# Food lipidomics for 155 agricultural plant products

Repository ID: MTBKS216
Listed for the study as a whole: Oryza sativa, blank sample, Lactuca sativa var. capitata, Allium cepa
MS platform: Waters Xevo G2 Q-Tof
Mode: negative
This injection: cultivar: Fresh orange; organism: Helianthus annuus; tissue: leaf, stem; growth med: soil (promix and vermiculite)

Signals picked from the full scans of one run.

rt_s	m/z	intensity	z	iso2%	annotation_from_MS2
21	413.140	3.1e3	-	-
21	381.189	2.9e3	1	-
21	176.844	2.3e3	-	-
21	203.107	1.9e3	-	-
21	440.154	1.7e3	-	-
21	231.102	1.6e3	-	-
21	247.098	1.5e3	-	-
21	314.043	1.3e3	-	-
21	313.073	1.3e3	-	-
21	191.071	1.1e3	-	-
21	361.164	1.1e3	-	-
23	299.092	2.4e4	1	4
23	227.130	3.1e3	-	-
23	180.839	1.2e3	-	-
25	343.082	1.7e4	1	-
25	373.093	2.2e3	-	-
25	119.050	1.0e3	-	-
25	132.866	8.9e2	-	-
32	359.075	7.5e2	-	-
32	249.147	8.8e2	-	-
34	248.142	4.0e3	1	-
44	176.846	1.0e3	-	-
52	180.840	7.4e2	-	-
53	176.843	9.5e2	-	-
58	176.844	9.7e2	-	-
63	219.845	8.5e2	-	-
67	100.933	7.5e2	-	-
68	176.843	1.1e3	-	-
71	219.846	1.0e3	-	-
76	176.841	1.0e3	-	-
76	721.365	9.1e2	-	-
81	219.844	1.0e3	-	-
84	219.848	7.4e2	-	-
86	178.840	1.4e3	-	-
87	453.323	9.8e2	1	-
88	176.843	1.0e3	-	-
89	514.314	9.4e2	-	-
90	277.217	9.4e2	-	-
90	550.282	8.4e2	-	-
90	551.279	9.9e2	-	-
94	576.302	1.1e3	-	-
95	513.306	2.9e3	1	-
96	559.312	9.3e3	1	-
96	549.284	2.8e3	1	56
98	476.283	1.1e3	-	-
99	666.059	7.5e2	1	-
101	158.974	7.9e2	-	-
102	219.846	1.3e3	-	-
103	564.330	8.9e2	-	-
103	476.278	9.5e2	-	-
104	221.843	7.5e2	-	-
105	100.933	8.5e2	-	-
106	361.237	3.3e3	1	-
107	219.844	8.5e2	-	-
108	485.283	1.2e4	1	6
111	769.440	1.0e3	-	-
111	176.842	9.8e2	-	-
114	767.419	9.1e2	1	-
114	176.842	9.0e2	-	-
116	452.279	1.4e3	1	-
116	178.842	1.6e3	-	-
120	219.844	1.1e3	-	-
121	180.839	8.4e2	-	-
122	219.847	7.5e2	-	-
123	176.844	1.0e3	-	-
123	916.502	8.6e2	-	-
124	437.327	5.1e3	1	8
124	915.496	2.1e3	-	-
127	158.975	7.7e2	-	-
128	805.505	9.8e2	1	-
129	493.293	1.7e3	-	-
129	821.507	1.5e3	1	17
130	610.373	8.4e3	1	9
130	550.356	1.0e3	-	-
132	176.842	8.8e2	-	-
133	399.255	1.2e4	1	6
136	195.812	7.9e2	-	-
138	393.302	6.3e3	1	-
139	176.844	8.5e2	-	-
140	753.443	8.8e3	1	12
140	743.417	2.2e3	1	48
140	770.441	2.1e3	-	-
140	805.407	7.8e2	-	-
140	707.439	9.0e2	1	-
142	451.309	8.7e2	-	-
142	219.847	8.7e2	-	-
144	765.445	2.3e3	1	-
144	1013.567	8.0e2	1	-
145	782.453	9.5e2	-	-
145	176.841	7.9e2	-	-
146	645.415	1.9e3	1	-
146	799.488	9.4e2	1	-
146	853.475	1.0e3	-	-
148	343.287	8.2e2	-	-
148	636.430	1.5e3	-	-
149	409.297	3.3e3	1	10
149	178.842	1.4e3	-	-
149	636.422	1.3e3	-	-
151	746.459	9.9e2	-	-
151	465.322	1.1e3	1	-
152	645.416	1.0e3	1	-
152	652.426	7.6e2	-	-
152	407.321	1.3e3	-	-
152	540.311	8.3e2	-	-
153	755.465	9.6e2	-	-
153	477.324	7.8e2	-	-
154	299.259	4.0e3	1	-
154	100.933	1.2e3	-	-
155	301.217	1.3e4	1	-
156	365.270	3.6e3	1	-
156	479.336	1.6e3	-	-
156	852.526	1.2e3	-	-
156	805.507	7.5e2	1	-
157	851.518	2.3e3	-	-
157	784.484	1.2e3	-	-
157	868.512	9.5e2	1	-
160	279.235	1.1e3	-	-
160	851.507	9.9e2	-	-
162	301.217	1.3e4	1	2
162	176.843	1.0e3	-	-
162	967.567	2.3e3	1	-
162	1013.570	1.1e3	1	39
162	423.312	1.1e3	-	-
162	1003.550	1.0e3	1	48
163	299.260	9.7e2	-	-
163	987.547	8.3e2	1	63
163	949.559	7.6e2	-	-
164	479.339	1.7e4	1	-
164	515.315	1.9e3	1	21
164	997.583	1.8e3	1	-
164	421.333	4.4e3	1	-
164	951.574	1.4e3	1	-
165	178.842	1.4e3	-	-
167	847.490	1.9e3	-	-
167	832.504	9.1e2	-	-
167	672.482	8.8e2	-	-
167	773.460	8.4e2	-	-
167	757.475	1.2e3	-	-
168	760.480	2.2e3	1	-
168	848.509	1.0e3	-	-
168	831.493	1.8e3	-	-
168	761.475	1.0e3	-	-
168	449.328	1.8e3	1	-
168	757.464	1.3e3	1	-
169	379.289	1.8e3	1	-
170	176.843	1.1e3	-	-
171	693.450	8.9e2	-	-
172	158.974	8.8e2	-	-
172	944.586	7.6e2	-	-
173	435.314	8.0e2	1	-
173	255.233	1.0e3	-	-
174	856.535	2.5e3	1	-
175	178.840	1.1e3	-	-
175	437.329	3.7e3	1	-
175	500.323	8.8e2	-	-
176	493.355	3.0e3	1	11
176	965.501	8.6e2	-	-
177	805.513	4.4e3	1	17
177	841.489	2.4e3	1	57
177	868.510	1.5e3	1	16
177	178.842	1.2e3	-	-
177	904.472	1.2e3	-	-
177	842.488	1.1e3	-	-
177	851.517	5.5e3	1	35
177	903.490	1.3e3	-	-
177	826.498	1.2e3	-	-
177	965.487	1.2e3	-	-
177	949.505	7.7e2	-	-
178	835.523	8.7e3	1	16
178	836.523	4.4e3	1	-
178	789.518	3.0e3	1	13
178	833.507	1.1e3	-	-
178	513.309	8.3e2	-	-
178	787.503	3.0e3	1	-
178	788.501	1.5e3	-	-
179	834.513	1.1e3	-	-
179	827.493	1.0e3	-	-
179	825.492	2.6e3	-	-
179	327.290	2.1e3	1	-
180	505.359	7.9e2	-	-
180	507.370	1.4e3	1	-
180	823.487	7.7e2	-	-
181	671.467	7.8e2	-	-
182	158.975	1.2e3	-	-
182	456.297	9.6e2	-	-
182	393.302	1.4e4	1	4
182	553.283	8.1e2	-	-
184	823.469	7.8e2	-	-
184	946.600	1.0e3	1	-
184	335.261	9.8e2	-	-
185	859.554	3.0e3	-	-
185	858.551	5.1e3	1	19
186	842.564	8.7e2	-	-
187	671.462	8.9e2	-	-
187	449.365	1.5e3	1	-
187	327.293	9.4e2	-	-
188	507.370	9.5e3	1	7
188	543.349	1.5e3	-	-
188	835.529	1.1e3	1	-
188	734.474	8.6e2	-	-
188	508.370	3.0e3	-	-
188	835.515	9.0e2	1	-
190	619.423	8.6e3	1	8
190	609.396	1.3e3	1	63
191	937.420	9.5e2	-	-
192	837.484	1.3e5	1	21
192	935.449	1.5e3	1	-
193	853.493	2.3e3	1	-
194	834.550	4.7e3	1	18
196	607.421	6.2e3	1	-
196	763.458	7.5e2	-	-
197	349.274	1.5e4	1	-	C22H37O3-
198	619.421	9.0e3	1	-
198	813.482	5.4e3	1	21
198	609.391	2.6e3	1	-
199	736.491	4.9e3	1	14
200	765.472	1.7e3	-	-
200	829.481	8.6e2	-	-
200	693.451	7.6e2	-	-
200	671.466	1.0e3	-	-
200	178.841	1.6e3	-	-
200	283.265	1.1e3	-	-
200	180.838	9.2e2	-	-
200	824.540	8.8e2	1	-
201	801.480	2.8e3	1	-
202	839.499	4.1e4	1	19
202	967.561	1.7e3	-	-
202	937.462	1.1e3	-	-
203	621.437	2.0e4	1	11
203	848.554	7.9e2	-	-
204	463.341	8.6e3	-	-
204	855.501	6.4e3	1	-	PI 36:5, C45H77O13P [M-H]-
206	611.409	2.2e3	1	-
206	178.844	8.0e2	-	-
208	738.508	1.2e4	1	11	C41H74NO8P [M-H]-
208	865.513	3.6e3	-	-
208	767.487	7.6e2	-	-
209	705.449	3.4e3	1	13
209	363.290	2.9e3	1	-
210	815.499	1.6e5	1	21
210	998.571	1.3e3	-	-
211	981.579	1.7e5	1	21
211	935.573	1.8e4	1	-
211	996.596	3.0e3	-	-
213	741.471	7.8e4	1	-
213	831.504	1.2e4	1	-	PI 34:3, C43H77O13P [M-H]-
213	1485.958	1.1e4	-	-
215	355.322	1.8e3	-	-
216	822.530	2.1e4	1	18	PC 36:6, C44H76NO8P [M+HCOO]-
216	957.582	2.8e3	-	-
218	744.489	3.0e4	1	7
218	1487.977	8.7e3	1	39
218	735.481	3.6e3	-	-
218	843.415	1.6e3	1	24
219	377.305	1.4e4	-	-	C24H41O3-
219	707.465	7.2e3	1	-
221	817.514	2.0e4	1	-
223	833.518	5.4e4	-	-	PI 34:2, C43H79O13P [M-H]-
223	983.593	1.4e4	1	-
223	1578.007	3.9e3	-	-
223	681.451	2.2e3	-	-
226	819.525	5.1e5	1	16
226	773.520	1.0e4	-	-
226	836.517	5.2e3	1	-
226	277.215	4.0e3	-	-
226	1549.043	3.6e3	-	-
226	859.539	2.4e3	1	-
226	857.551	1.7e3	-	-
226	820.686	1.6e3	-	-
226	811.496	1.5e3	-	-
226	934.506	1.2e3	-	-
226	810.503	9.1e2	-	-
226	158.974	8.9e2	-	-
227	824.544	1.4e4	1	-	PC 36:5, C44H78NO8P [M+HCOO]-
227	1520.026	5.1e3	1	-
227	1600.074	2.1e3	-	-
229	745.503	2.2e4	1	-	PG 34:2, C40H75O10P [M-H]-
229	736.490	1.4e4	1	-	PE 36:5, C41H72NO8P [M-H]-
229	843.528	5.4e3	1	19
229	683.465	5.1e3	1	8
229	1009.614	9.3e2	-	-
229	1492.019	8.4e2	-	-
231	959.594	5.7e4	1	-
231	913.585	5.4e3	-	-
231	709.482	4.5e3	1	-
231	973.605	1.1e3	-	-
233	760.558	2.1e4	1	-	C41H78NO11-
233	720.490	6.1e3	-	-
233	874.534	2.3e3	-	-
233	812.520	1.3e3	-	-
233	751.529	1.1e3	-	-
235	985.609	7.4e3	-	-
237	800.544	3.7e4	1	-	PC 34:3, C42H78NO8P [M+HCOO]-
237	721.503	1.7e4	-	-	PG 32:0, C38H75O10P [M-H]-
237	723.508	2.7e3	-	-
238	821.541	4.8e4	1	16
238	712.492	1.9e4	1	13	PE 34:3, C39H72NO8P [M-H]-
238	383.351	4.0e3	-	-
238	1490.036	2.0e3	-	-
238	1499.041	1.5e3	-	-
238	839.540	9.4e2	-	-
240	826.559	2.7e4	1	16
240	741.520	9.9e2	-	-
240	1524.048	9.9e2	-	-
242	738.507	2.0e4	1	-	PE 36:4, C41H74NO8P [M-H]-
242	747.517	1.4e4	1	12	PG 34:1, C40H77O10P [M-H]-
242	685.481	9.8e3	1	10	C38H70O8P-
242	861.549	3.6e3	1	-
242	767.538	1.6e3	-	-
242	766.542	1.0e3	-	-
244	961.610	1.2e4	1	20
245	847.557	2.2e3	1	-
245	915.601	1.5e3	-	-
245	711.495	1.3e3	-	-
245	951.583	7.6e2	-	-
246	852.578	7.5e2	-	-
247	773.533	9.0e2	1	-
249	797.541	1.6e4	1	13
249	742.536	2.5e3	1	-
249	1560.120	1.8e3	1	-
249	787.514	9.7e2	-	-
250	802.560	4.7e4	1	14
251	1472.067	2.2e3	1	29
251	1467.047	1.2e3	-	-
252	714.508	4.7e4	1	11	PE 34:2, C39H74NO8P [M-H]-
252	747.518	4.2e3	1	-
252	1493.062	2.7e3	1	-
252	1430.013	2.0e3	-	-
252	813.526	1.5e3	-	-
252	814.536	1.4e3	-	-
253	823.555	1.1e4	1	16
253	987.623	3.3e3	1	25
254	840.547	1.0e3	-	-
256	828.576	9.9e3	1	16
256	687.503	9.0e2	-	-
257	740.525	4.1e3	1	-
258	176.843	1.1e3	-	-
258	180.840	8.7e2	-	-
259	749.532	5.5e3	1	11
259	819.552	9.9e2	-	-
259	849.576	9.6e2	-	-
260	178.843	1.7e3	-	-
262	766.539	1.2e3	-	-
263	830.579	1.0e3	-	-
263	799.556	7.5e3	1	20
263	816.557	2.6e3	1	-
263	789.530	1.7e3	-	-
263	728.515	1.1e3	-	-
264	728.528	1.3e3	1	-
264	411.384	4.3e3	-	-
264	854.599	1.4e3	-	-
264	412.392	9.9e2	1	-
265	990.640	1.0e3	-	-
266	968.507	4.2e3	1	35
266	1317.897	1.3e3	-	-
266	931.488	1.2e3	-	-
267	1065.495	3.7e3	-	-
267	1067.493	2.7e3	-	-
267	941.488	1.6e3	-	-
267	942.487	1.5e3	-	-
267	716.520	7.9e2	1	-
268	951.512	2.3e5	1	43
268	965.527	6.1e3	1	55
268	941.478	1.5e3	-	-
268	716.527	1.0e3	-	-
268	1003.484	8.5e2	1	-
268	1002.537	8.2e2	1	-
269	943.474	1.0e3	1	-
270	1066.493	3.5e3	-	-
270	990.537	1.9e3	-	-
270	1068.496	1.3e3	-	-
271	989.539	1.5e3	-	-
271	995.535	1.0e3	-	-
272	178.841	1.5e3	-	-
272	829.575	7.9e2	-	-
273	804.576	5.5e3	1	15
273	815.545	8.3e2	-	-
274	1011.535	2.9e3	1	-
274	946.674	1.4e3	1	-
274	825.572	2.7e3	1	29
274	828.571	1.4e3	-	-
275	1013.537	1.6e3	1	-
276	742.540	5.2e3	1	18
277	830.591	7.4e3	1	18	PC 36:2, C44H84NO8P [M+HCOO]-
279	768.552	1.8e3	1	-
280	933.493	7.8e2	-	-
280	367.359	4.2e3	1	-
280	581.527	2.7e3	-	-
280	801.572	1.2e3	-	-
281	367.356	5.0e3	1	-
281	856.604	8.6e2	-	-
282	1273.875	1.3e3	1	60
282	1003.479	8.9e2	1	-
282	1002.535	7.9e2	-	-
283	965.530	1.7e3	1	38
283	942.485	1.4e3	1	53
284	951.514	5.7e4	1	42
284	1065.492	3.4e3	1	69
284	968.506	3.1e3	1	38
284	989.538	1.6e3	-	-
